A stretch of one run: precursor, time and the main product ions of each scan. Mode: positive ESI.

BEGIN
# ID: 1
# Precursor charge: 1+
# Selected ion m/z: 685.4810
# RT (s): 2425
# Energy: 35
mass|Int.
251.2507|28
293.2047|8
323.7556|9
334.3776|10
373.4130|6
404.8327|30
423.0090|20
425.4030|25
430.3660|13
439.2127|21
464.0673|33
473.1509|34
573.3326|100
587.5964|43
605.5861|17
606.9990|16
608.0513|24
625.4145|37
627.5637|8
635.5117|53
641.5705|36
662.0522|33
END

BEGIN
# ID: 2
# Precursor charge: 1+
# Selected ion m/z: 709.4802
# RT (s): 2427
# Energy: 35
mass|Int.
523.6327|3
579.5258|3
596.4509|7
597.4504|100
611.4236|2
615.6431|2
691.3292|5
END

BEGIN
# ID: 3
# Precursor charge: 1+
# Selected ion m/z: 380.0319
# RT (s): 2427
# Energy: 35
mass|Int.
311.9297|100
END

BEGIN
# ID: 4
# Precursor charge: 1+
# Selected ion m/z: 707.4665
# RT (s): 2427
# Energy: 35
mass|Int.
451.2902|4
511.4357|2
521.5571|5
539.4011|2
595.3978|100
596.0278|2
613.7026|6
675.5742|3
689.3201|4
END

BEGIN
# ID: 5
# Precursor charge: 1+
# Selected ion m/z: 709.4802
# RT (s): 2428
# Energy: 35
mass|Int.
317.3300|2
579.4910|3
596.6754|13
597.5889|100
611.5720|3
691.4124|2
END

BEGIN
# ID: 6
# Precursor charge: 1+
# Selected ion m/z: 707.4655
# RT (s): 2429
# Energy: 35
mass|Int.
333.0499|3
439.4612|2
451.2290|3
503.6638|3
521.5310|4
539.3774|5
554.6072|2
576.5947|2
577.5213|3
595.5095|100
609.4210|2
613.6217|7
675.3843|3
690.4417|3
END

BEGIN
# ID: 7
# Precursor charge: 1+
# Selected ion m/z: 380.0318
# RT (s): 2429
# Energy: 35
mass|Int.
311.9282|100
END

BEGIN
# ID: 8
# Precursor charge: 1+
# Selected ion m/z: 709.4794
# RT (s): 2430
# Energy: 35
mass|Int.
596.4294|10
597.5289|100
611.4305|2
691.3513|6
END

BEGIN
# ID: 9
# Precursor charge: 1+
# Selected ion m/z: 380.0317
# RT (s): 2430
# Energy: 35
mass|Int.
311.9821|100
END

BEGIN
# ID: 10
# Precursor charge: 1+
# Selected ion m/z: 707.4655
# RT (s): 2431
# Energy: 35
mass|Int.
521.4633|3
577.4612|5
595.4326|100
613.4147|6
689.3117|4
END

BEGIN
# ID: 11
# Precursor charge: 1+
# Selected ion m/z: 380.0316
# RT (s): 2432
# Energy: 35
mass|Int.
311.9586|100
END

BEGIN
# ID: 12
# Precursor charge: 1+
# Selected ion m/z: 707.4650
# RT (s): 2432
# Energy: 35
mass|Int.
451.3478|3
503.4738|2
521.5337|3
573.6810|4
577.1937|3
587.4583|3
595.4579|100
609.4103|4
613.5729|10
627.2172|4
675.6315|2
END

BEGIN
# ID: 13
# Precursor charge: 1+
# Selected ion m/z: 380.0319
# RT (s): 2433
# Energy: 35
mass|Int.
311.9856|100
END

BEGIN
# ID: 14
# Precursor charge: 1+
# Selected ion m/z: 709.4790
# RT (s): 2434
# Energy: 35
mass|Int.
597.4075|100
691.3439|3
END

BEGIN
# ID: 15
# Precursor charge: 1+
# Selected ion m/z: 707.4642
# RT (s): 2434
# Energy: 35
mass|Int.
308.8550|2
521.1725|4
539.5578|4
577.3936|5
594.8893|5
595.5272|100
609.4008|3
613.5008|4
689.4471|4
END

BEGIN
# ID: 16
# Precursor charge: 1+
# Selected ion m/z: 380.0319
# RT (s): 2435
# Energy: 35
mass|Int.
311.8966|100
END

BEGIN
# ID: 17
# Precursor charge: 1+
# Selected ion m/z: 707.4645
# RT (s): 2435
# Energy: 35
mass|Int.
521.4429|3
541.7620|2
559.5392|3
595.4517|100
613.5489|10
689.3402|4
END

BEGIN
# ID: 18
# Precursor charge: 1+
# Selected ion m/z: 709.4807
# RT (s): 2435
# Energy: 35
mass|Int.
596.7906|6
597.4743|100
691.2180|3
END

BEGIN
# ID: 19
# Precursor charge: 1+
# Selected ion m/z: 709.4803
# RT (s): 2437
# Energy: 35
mass|Int.
597.4487|100
691.4088|3
END

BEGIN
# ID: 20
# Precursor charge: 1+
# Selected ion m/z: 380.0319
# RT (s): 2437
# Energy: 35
mass|Int.
311.8942|100
END

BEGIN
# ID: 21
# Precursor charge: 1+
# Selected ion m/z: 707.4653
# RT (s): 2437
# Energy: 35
mass|Int.
521.5190|4
559.3933|2
595.5190|100
609.2250|2
613.6017|6
689.4257|2
END

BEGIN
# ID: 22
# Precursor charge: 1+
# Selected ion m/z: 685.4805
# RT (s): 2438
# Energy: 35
mass|Int.
317.3430|32
327.2167|9
341.9288|10
415.3795|21
423.1825|6
429.3018|9
441.2439|20
472.7583|10
477.2200|23
499.4797|7
548.4141|9
553.2397|8
572.1784|9
573.5236|100
587.2855|40
593.1039|9
603.8179|16
627.3428|9
629.3553|16
653.4594|14
657.9454|36
667.7379|20
END

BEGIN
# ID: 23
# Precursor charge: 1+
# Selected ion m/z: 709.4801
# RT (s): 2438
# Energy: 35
mass|Int.
597.4647|100
691.4947|3
END

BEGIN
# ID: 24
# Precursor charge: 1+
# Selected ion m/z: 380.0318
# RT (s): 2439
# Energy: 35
mass|Int.
311.9357|100
END

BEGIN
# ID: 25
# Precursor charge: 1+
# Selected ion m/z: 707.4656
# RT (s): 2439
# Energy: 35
mass|Int.
521.5148|6
577.6435|3
595.5544|100
613.4684|7
689.3958|3
END

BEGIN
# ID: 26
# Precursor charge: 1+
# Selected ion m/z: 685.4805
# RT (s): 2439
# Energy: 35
mass|Int.
317.3494|48
338.8641|34
357.0485|20
405.1724|22
415.0690|33
429.1477|27
433.1915|48
477.8288|46
485.9963|30
514.8954|17
523.5861|19
545.4062|31
573.2226|90
586.9431|41
587.6880|27
615.9638|67
621.0697|66
624.8317|37
658.5389|100
666.8964|30
667.7265|56
668.5464|36
END

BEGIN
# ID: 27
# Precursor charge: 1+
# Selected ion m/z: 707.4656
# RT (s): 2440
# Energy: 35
mass|Int.
539.5211|3
577.4819|2
595.4286|100
609.4636|2
613.4285|4
689.2387|4
END

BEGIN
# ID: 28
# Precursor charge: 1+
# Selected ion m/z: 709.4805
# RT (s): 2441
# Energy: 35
mass|Int.
561.5229|2
595.8922|3
596.6548|14
597.5551|100
611.3271|2
673.4195|2
691.4059|4
END

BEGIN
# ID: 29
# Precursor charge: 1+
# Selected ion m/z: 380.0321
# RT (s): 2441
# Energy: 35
mass|Int.
311.8911|100
END

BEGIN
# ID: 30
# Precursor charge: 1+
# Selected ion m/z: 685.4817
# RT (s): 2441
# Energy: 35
mass|Int.
212.0213|31
261.1698|7
267.1832|70
289.0199|15
317.2344|30
330.3930|23
355.9741|12
424.5024|29
439.4534|18
473.1782|79
487.0782|21
493.4091|31
505.4932|23
573.4531|100
587.3939|70
607.1263|28
656.7246|34
657.8921|59
667.5775|82
END

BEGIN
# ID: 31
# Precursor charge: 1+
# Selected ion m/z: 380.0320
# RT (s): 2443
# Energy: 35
mass|Int.
311.9431|100
END

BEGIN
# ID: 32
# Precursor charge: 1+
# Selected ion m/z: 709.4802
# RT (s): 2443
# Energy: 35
mass|Int.
595.8333|2
597.4219|100
691.2488|3
END

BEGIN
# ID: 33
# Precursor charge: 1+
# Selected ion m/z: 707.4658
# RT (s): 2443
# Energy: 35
mass|Int.
301.3182|2
451.2259|3
521.3864|3
539.5244|3
577.5192|3
595.4117|100
613.4940|5
689.3828|2
END

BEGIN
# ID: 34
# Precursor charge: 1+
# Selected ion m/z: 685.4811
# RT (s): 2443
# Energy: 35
mass|Int.
203.0040|18
212.2635|17
262.1231|10
267.1061|13
289.0381|11
317.3497|68
329.2900|7
347.3708|7
356.2482|53
373.2792|4
423.0132|13
473.2121|20
556.0248|33
556.7133|17
573.5529|31
587.4670|83
591.5416|6
612.2618|23
627.6073|21
631.6545|17
667.3170|100
667.9980|12
END

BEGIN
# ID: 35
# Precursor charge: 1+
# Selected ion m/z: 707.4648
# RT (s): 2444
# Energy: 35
mass|Int.
503.5009|3
539.4221|3
559.3521|2
595.4822|100
609.4654|2
613.4086|4
689.4667|3
END

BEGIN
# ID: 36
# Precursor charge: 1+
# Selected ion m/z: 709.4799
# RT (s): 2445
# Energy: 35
mass|Int.
579.3564|2
596.3607|6
597.5726|100
611.4315|4
691.2779|4
END

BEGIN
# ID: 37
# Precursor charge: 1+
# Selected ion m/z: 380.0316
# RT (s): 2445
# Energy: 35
mass|Int.
311.9124|100
END

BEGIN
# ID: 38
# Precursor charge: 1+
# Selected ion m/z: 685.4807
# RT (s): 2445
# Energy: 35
mass|Int.
261.1929|10
317.2520|33
341.1310|12
363.2029|7
379.0251|14
404.9567|15
413.2089|6
415.1438|6
424.0265|16
425.2953|8
473.5230|31
475.4240|10
569.5749|5
573.2126|100
587.4816|29
589.0614|11
619.4091|23
626.3889|15
627.6234|7
651.4698|12
667.2247|31
668.1266|7
END

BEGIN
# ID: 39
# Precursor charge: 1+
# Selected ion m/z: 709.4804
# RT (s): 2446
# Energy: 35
mass|Int.
595.4021|2
596.9210|10
597.5473|100
611.5187|3
691.4349|5
END

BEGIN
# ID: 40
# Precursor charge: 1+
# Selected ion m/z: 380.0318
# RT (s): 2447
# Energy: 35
mass|Int.
311.9703|100
END

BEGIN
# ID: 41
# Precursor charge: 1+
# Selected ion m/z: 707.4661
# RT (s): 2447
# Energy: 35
mass|Int.
447.2141|4
521.3455|4
539.5579|4
577.4689|5
595.4355|100
609.5729|2
613.4623|7
675.4649|4
END

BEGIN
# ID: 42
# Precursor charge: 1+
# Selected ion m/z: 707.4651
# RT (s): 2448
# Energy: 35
mass|Int.
539.3683|2
577.2629|4
595.4497|100
613.5487|6
689.4980|3
END

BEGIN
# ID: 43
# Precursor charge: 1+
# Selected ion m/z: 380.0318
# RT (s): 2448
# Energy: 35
mass|Int.
311.9079|100
END

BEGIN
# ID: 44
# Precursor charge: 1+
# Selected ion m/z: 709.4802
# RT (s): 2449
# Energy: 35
mass|Int.
579.4163|4
596.9394|23
597.5811|100
611.5433|2
691.2870|6
END

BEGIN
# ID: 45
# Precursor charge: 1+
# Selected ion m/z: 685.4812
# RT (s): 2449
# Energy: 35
mass|Int.
243.2833|30
318.9310|36
333.3346|25
334.1137|17
353.2814|32
382.2298|18
405.2612|17
422.9341|15
473.2814|10
508.8572|20
509.7263|42
520.2254|26
523.4749|14
555.5358|13
573.5746|100
587.2597|57
605.5872|73
611.2147|40
622.1735|50
627.4150|14
658.4736|17
667.5645|53
END

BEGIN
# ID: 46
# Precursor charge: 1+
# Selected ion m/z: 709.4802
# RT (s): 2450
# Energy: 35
mass|Int.
579.4899|2
596.8467|14
597.5355|100
691.3970|2
END

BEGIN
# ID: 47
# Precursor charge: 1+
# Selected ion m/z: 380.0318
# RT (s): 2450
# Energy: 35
mass|Int.
311.9238|100
END

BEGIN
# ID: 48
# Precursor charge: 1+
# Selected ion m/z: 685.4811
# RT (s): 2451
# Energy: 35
mass|Int.
195.0894|11
275.7291|9
317.3853|77
331.0211|16
383.2188|15
384.2978|13
429.9481|10
433.2773|9
439.5201|14
447.1467|25
510.4937|7
517.4660|19
573.3080|100
580.9172|11
587.4682|70
599.1433|9
605.5471|13
613.4582|9
623.7827|27
625.3902|10
666.2359|6
667.3149|37
END

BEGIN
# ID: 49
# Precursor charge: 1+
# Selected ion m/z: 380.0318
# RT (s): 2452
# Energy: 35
mass|Int.
311.9344|100
END

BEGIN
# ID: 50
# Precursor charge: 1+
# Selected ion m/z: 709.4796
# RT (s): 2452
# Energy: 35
mass|Int.
597.4031|100
END

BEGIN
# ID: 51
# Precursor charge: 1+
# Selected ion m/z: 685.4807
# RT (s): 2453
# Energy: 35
mass|Int.
239.2992|18
317.3231|23
335.1672|23
359.2025|16
389.4327|38
403.4114|14
405.4896|13
429.2327|9
471.0212|23
473.3770|9
483.8932|23
493.6038|22
514.3732|11
541.1990|25
544.1879|12
573.5071|100
587.5349|45
590.3893|61
605.2789|21
629.1452|21
638.8610|13
667.1748|12
END

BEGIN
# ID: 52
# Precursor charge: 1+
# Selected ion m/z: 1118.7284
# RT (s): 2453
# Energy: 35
mass|Int.
619.1524|100
622.4253|68
640.4834|77
649.2222|49
668.5602|64
693.8758|27
986.4989|40
1048.2610|87
1100.3617|55
END

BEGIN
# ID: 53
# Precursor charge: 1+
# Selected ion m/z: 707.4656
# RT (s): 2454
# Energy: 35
mass|Int.
521.6430|2
595.3504|100
613.4988|3
675.5952|2
END

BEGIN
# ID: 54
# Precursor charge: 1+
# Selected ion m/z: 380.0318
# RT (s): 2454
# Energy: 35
mass|Int.
311.8975|100
END

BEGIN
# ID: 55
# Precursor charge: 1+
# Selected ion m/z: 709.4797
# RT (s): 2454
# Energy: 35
mass|Int.
561.4647|2
596.6840|13
597.4880|100
691.1286|4
END

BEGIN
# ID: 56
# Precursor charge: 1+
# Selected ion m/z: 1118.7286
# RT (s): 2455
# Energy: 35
mass|Int.
664.4645|42
879.8123|63
894.7288|100
909.3292|46
910.2899|59
977.7212|43
1074.8064|22
1089.6718|34
1091.6470|12
END

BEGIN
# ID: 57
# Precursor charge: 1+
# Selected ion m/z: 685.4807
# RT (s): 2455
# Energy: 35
mass|Int.
332.8586|18
348.2767|20
349.3816|60
423.1982|18
429.1219|13
430.9926|10
449.6549|33
479.2628|11
487.5681|12
495.4081|12
551.4252|16
573.4403|100
587.1592|62
591.8459|51
626.7563|24
639.4406|9
650.6726|23
657.1525|9
667.2906|27
END

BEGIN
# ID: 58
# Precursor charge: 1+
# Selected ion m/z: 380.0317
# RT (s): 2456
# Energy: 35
mass|Int.
311.9014|100
END

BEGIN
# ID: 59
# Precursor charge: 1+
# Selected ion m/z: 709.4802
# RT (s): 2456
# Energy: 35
mass|Int.
596.4442|6
597.4902|100
691.3918|3
END

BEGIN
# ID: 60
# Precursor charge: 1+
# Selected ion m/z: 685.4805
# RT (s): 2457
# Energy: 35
mass|Int.
205.2332|6
245.1471|30
315.9807|5
346.7651|32
411.4998|6
429.4028|6
441.4388|14
475.5433|10
478.3935|38
573.4816|98
585.8265|8
587.0770|100
587.6826|14
605.3990|11
630.0789|4
637.1677|7
667.3716|57
668.5018|14
END

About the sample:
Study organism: Brassica oleracea var. capitata
Instrument: LTQ-FT (Thermo Fisher Scientific)
This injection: tissue: leaf; cultivar: Hatukoi; organism: Brassica oleracea var. capitata
Dataset: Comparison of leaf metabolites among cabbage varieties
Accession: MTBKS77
